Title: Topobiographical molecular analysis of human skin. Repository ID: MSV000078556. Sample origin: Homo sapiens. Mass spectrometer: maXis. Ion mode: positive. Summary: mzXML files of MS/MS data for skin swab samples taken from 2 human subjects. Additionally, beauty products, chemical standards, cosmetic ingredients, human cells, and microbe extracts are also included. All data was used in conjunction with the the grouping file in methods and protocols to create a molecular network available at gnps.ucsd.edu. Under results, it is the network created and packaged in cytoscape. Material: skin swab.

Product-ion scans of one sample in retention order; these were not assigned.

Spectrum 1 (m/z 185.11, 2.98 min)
**40-100%** 185.11
**10-40%** 113.96	141.96
**0-10%** 101.96	125.99	127.98	132.97	153.96	163.94	181.95

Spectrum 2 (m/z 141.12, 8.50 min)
**40-100%** 112.09	141.11
**0-10%** 82.17	133.98	141.01

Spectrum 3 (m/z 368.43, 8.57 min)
**40-100%** 368.43
**10-40%** 366.14
**0-10%** 93.07	107.96	147.12	149.13	161.13	353.34

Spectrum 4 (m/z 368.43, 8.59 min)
**40-100%** 368.43
**10-40%** 366.14
**0-10%** 129.99	176.26	229.20	284.83	299.19	350.35	368.53

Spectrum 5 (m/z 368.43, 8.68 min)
**40-100%** 368.43
**0-10%** 105.07	128.96	140.10	145.10	154.97	184.89	253.94	263.95	284.81

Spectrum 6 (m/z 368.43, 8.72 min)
**40-100%** 368.43
**0-10%** 107.97	161.13	189.17	225.18	259.24	300.06	366.15

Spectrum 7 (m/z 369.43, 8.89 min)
**40-100%** 369.43
**10-40%** 135.11	161.13	184.90	219.21	260.26	273.26	366.41	369.29	369.36

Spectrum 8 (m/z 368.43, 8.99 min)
**40-100%** 368.43
**0-10%** 227.14	268.26	366.14

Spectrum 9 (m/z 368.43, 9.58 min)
**40-100%** 368.43
**10-40%** 366.14
**0-10%** 98.98	141.08	162.91	252.90	268.26	282.94	286.85	366.27

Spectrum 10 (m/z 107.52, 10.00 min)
**40-100%** 89.51	98.51
**0-10%** 88.51	89.01	89.65	96.51	97.51	98.02	107.51

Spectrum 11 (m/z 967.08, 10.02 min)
**40-100%** 922.02
**10-40%** 565.95	923.02
**0-10%** 238.96	305.89	321.92	453.96	565.98	677.98	834.24

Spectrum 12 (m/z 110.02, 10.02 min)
**40-100%** 89.51	98.51
**10-40%** 97.52	99.01	99.51
**0-10%** 90.51	91.01	91.51	100.51	101.01
